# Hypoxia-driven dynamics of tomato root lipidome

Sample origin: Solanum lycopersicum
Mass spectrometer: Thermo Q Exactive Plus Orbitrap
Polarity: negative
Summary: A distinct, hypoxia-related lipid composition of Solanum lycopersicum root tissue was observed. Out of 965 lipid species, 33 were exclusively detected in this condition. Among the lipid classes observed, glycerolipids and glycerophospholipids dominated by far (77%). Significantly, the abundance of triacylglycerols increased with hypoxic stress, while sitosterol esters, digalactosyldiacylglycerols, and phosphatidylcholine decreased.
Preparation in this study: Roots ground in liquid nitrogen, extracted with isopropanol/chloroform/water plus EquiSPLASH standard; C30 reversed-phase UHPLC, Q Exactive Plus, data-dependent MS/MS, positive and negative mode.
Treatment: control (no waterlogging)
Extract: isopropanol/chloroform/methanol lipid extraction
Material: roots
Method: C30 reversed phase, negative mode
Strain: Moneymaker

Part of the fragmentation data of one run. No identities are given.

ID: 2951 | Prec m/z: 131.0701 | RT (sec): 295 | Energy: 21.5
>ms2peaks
70.9785; 16
85.0644; 7
87.0437; 26
99.9243; 30
113.9248; 100
131.0699; 19
//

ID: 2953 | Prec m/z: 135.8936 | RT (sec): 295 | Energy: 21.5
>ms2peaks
93.0327; 4
99.9242; 11
135.8935; 100
//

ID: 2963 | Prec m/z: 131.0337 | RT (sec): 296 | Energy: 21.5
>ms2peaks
85.0643; 10
87.0437; 23
98.9377; 6
99.9243; 27
113.9249; 100
131.0336; 10
//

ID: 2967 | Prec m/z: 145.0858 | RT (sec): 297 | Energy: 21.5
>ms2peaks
99.9243; 9
100.9322; 73
101.9324; 10
115.9193; 100
116.9194; 11
116.9273; 5
//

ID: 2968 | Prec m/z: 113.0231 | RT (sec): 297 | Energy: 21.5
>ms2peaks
68.9942; 100
//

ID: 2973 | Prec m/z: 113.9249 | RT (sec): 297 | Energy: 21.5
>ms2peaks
52.9984; 1
68.9942; 14
69.9975; 13
97.9298; 11
104.0418; 1
106.8824; 1
113.9249; 100
//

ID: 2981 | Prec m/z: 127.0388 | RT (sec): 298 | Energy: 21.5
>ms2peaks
68.0792; 46
83.0486; 100
99.0068; 45
127.0386; 99
//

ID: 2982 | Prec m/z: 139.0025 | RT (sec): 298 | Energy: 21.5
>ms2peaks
54.9989; 26
63.9176; 29
76.9969; 28
91.9081; 25
111.0071; 100
126.0834; 29
139.0025; 68
//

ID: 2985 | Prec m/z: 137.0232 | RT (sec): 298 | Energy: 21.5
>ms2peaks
51.9714; 13
71.0841; 18
71.0895; 37
71.0933; 30
93.0332; 100
102.9275; 15
115.0648; 12
137.0231; 90
//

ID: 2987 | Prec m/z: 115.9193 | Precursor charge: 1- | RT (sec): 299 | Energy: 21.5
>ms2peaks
99.9243; 11
115.9193; 100
//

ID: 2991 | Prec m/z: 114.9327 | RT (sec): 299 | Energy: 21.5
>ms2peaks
68.9943; 6
97.9298; 11
99.9243; 98
114.9327; 100
//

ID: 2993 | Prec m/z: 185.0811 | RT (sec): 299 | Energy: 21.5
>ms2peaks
117.9272; 7
123.0804; 9
125.0956; 21
127.8889; 8
140.8987; 18
141.0542; 7
141.0907; 100
156.8936; 32
185.0812; 57
//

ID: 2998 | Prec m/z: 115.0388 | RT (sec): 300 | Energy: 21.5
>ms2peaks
68.9941; 5
97.9298; 9
99.9243; 100
//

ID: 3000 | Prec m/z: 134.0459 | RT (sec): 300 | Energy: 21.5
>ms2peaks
101.9322; 7
116.9194; 100
117.9171; 16
134.0457; 22
//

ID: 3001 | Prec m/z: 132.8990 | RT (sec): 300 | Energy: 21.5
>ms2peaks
100.9321; 8
115.9193; 100
//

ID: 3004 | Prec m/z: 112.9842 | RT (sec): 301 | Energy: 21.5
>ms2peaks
68.9942; 100
112.9842; 10
//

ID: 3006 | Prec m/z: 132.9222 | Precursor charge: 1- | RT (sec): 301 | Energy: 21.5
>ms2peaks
100.9320; 9
115.9193; 100
116.9194; 5
132.9222; 18
//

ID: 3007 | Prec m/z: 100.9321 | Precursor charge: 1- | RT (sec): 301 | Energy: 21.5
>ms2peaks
99.9243; 26
100.9026; 1
100.9246; 24
100.9321; 100
100.9643; 1
//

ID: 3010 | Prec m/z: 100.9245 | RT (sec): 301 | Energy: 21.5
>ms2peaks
99.9243; 36
100.8981; 1
100.9246; 31
100.9321; 100
100.9631; 1
//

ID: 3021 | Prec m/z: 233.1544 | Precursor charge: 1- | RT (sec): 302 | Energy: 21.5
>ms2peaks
83.0486; 1
159.0655; 1
188.9420; 1
233.1543; 100
//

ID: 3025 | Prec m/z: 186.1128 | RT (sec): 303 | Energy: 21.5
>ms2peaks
125.0958; 66
139.8885; 5
141.9032; 3
142.0939; 4
142.8970; 6
158.8921; 4
174.1788; 3
186.1127; 100
//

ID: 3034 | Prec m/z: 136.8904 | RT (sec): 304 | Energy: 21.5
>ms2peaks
93.0331; 8
136.8905; 100
//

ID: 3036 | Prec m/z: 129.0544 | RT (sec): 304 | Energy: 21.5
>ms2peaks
69.9094; 100
84.9373; 13
84.9836; 10
85.0280; 42
99.9243; 46
101.0226; 15
105.8817; 9
118.1014; 9
129.0544; 20
//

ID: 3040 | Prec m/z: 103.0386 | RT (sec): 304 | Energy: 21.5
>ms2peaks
57.0330; 67
99.9245; 24
100.9247; 100
103.0388; 54
//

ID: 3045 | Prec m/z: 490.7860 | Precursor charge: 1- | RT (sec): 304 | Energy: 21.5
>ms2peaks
71.0844; 25
71.0900; 100
71.0939; 73
118.0273; 26
149.9361; 44
192.9277; 34
193.9258; 95
296.7398; 29
298.8664; 55
371.3402; 31
//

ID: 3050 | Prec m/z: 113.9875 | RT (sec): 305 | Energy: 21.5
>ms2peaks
68.9943; 100
69.9976; 91
71.0686; 4
97.9299; 73
113.9874; 19
//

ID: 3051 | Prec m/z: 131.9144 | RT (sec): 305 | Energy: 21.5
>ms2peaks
99.9243; 8
100.9320; 6
115.9193; 100
//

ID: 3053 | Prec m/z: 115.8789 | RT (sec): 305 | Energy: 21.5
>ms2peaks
69.4810; 28
99.9243; 100
115.8790; 6
//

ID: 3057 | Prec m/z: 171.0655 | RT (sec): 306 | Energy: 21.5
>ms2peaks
50.0663; 6
109.0647; 9
121.0472; 8
127.0752; 100
127.1119; 15
134.8929; 8
137.1174; 7
157.0286; 6
171.0654; 40
//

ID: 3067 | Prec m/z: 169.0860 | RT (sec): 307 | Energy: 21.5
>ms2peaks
71.0486; 10
125.0596; 9
125.0958; 100
126.0996; 4
169.0860; 40
//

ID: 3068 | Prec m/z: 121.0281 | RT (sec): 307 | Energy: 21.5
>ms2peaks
78.0729; 2
94.0284; 6
121.0281; 100
//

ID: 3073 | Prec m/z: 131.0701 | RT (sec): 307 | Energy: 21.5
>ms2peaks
85.0643; 9
87.0438; 28
98.9377; 9
99.9243; 39
113.9249; 100
131.0701; 23
//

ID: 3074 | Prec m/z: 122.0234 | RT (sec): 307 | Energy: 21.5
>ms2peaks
71.0724; 29
88.8967; 7
94.0282; 36
95.0944; 7
122.0232; 100
//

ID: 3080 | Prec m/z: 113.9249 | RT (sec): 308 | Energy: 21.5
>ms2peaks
68.9942; 15
69.9975; 13
97.9298; 13
113.9249; 100
//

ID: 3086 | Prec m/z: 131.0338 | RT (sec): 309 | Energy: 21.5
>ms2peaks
59.0125; 5
85.0642; 10
87.0436; 23
99.9243; 37
113.9249; 100
131.0339; 7
//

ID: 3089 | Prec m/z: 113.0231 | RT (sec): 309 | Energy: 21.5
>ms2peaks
68.9942; 100
//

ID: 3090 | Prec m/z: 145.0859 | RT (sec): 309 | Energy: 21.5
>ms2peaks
70.0014; 7
99.9245; 7
100.9322; 81
101.9322; 10
115.9193; 100
116.9194; 12
116.9273; 6
//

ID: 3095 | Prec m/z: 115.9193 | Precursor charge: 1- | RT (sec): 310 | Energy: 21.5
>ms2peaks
99.9243; 10
115.9193; 100
//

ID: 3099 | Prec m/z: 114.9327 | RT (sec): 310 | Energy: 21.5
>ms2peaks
68.9942; 7
97.9299; 10
99.9243; 95
114.9327; 100
//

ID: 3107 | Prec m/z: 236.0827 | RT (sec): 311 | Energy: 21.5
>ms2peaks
91.9297; 23
103.9188; 70
119.0930; 18
145.9292; 23
174.0069; 20
176.0243; 72
178.0405; 100
190.9273; 19
//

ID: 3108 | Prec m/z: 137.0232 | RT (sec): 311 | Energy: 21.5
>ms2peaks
66.9670; 15
70.9740; 14
93.0332; 77
108.0205; 21
137.0232; 100
//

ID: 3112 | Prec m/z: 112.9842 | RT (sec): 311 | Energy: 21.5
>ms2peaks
68.9942; 100
112.9842; 10
//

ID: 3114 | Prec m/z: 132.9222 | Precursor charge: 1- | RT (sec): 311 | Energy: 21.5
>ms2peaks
100.9321; 9
115.9193; 100
116.9195; 4
132.9221; 17
//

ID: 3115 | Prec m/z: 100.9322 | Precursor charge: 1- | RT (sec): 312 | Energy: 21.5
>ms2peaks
99.9243; 25
100.8977; 1
100.9246; 24
100.9321; 100
100.9637; 1
//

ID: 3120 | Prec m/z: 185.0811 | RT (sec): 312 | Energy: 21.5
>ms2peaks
57.8977; 5
97.0644; 6
108.0288; 7
125.0959; 23
138.8896; 10
140.8989; 25
141.0908; 100
156.8935; 41
167.0704; 8
185.0812; 65
//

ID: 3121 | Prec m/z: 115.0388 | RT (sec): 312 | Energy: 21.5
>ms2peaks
68.9942; 6
97.9296; 8
99.9243; 100
//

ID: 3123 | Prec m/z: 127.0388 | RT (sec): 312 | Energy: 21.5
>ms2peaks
70.0714; 100
70.0757; 28
72.0307; 13
83.0486; 55
119.1452; 12
127.0389; 24
//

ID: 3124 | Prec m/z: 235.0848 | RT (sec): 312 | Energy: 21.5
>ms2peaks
72.9514; 28
74.0577; 30
90.8599; 30
90.9320; 34
105.1348; 33
128.9849; 31
145.0158; 100
146.9588; 54
193.0718; 33
199.8499; 73
//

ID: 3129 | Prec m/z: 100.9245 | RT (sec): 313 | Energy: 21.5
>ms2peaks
99.9243; 31
100.8976; 1
100.9246; 25
100.9321; 100
100.9637; 1
//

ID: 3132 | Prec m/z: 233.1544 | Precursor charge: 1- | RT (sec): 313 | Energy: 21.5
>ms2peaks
83.0484; 1
97.0638; 1
159.0649; 2
188.9409; 1
233.1542; 100
//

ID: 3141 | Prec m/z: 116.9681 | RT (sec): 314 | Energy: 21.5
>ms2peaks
99.9243; 100
100.9244; 20
116.9698; 6
//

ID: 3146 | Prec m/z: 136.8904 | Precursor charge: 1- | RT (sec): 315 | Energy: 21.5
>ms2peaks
73.9841; 1
93.0330; 6
136.8905; 100
//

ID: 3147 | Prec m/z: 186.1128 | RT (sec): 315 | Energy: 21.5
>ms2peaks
81.0585; 3
99.9239; 4
125.0958; 60
141.9038; 3
142.0952; 3
142.8967; 3
158.8926; 6
178.8933; 3
186.1125; 100
//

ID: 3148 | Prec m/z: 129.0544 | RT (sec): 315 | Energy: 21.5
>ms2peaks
84.9836; 37
85.0280; 49
99.9243; 100
101.0231; 20
129.0545; 29
//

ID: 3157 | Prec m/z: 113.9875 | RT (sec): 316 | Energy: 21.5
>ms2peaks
68.9942; 100
69.9976; 83
97.9299; 45
113.9877; 19
//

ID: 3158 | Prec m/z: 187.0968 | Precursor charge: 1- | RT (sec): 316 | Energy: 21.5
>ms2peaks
99.9241; 3
113.9248; 4
115.9193; 2
125.0958; 53
143.8980; 4
158.8921; 5
159.8927; 5
169.0861; 3
187.0968; 100
//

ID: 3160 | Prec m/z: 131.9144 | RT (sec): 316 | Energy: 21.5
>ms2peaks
99.9242; 6
100.9321; 6
115.9193; 100
//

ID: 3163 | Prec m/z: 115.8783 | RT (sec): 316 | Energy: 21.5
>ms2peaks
99.9243; 100
115.8780; 6
//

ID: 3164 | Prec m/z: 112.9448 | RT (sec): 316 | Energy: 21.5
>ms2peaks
68.9942; 100
//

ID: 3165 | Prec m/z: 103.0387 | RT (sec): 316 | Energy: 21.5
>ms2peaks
57.0332; 74
71.0457; 11
99.9244; 34
100.9244; 100
103.0387; 50
//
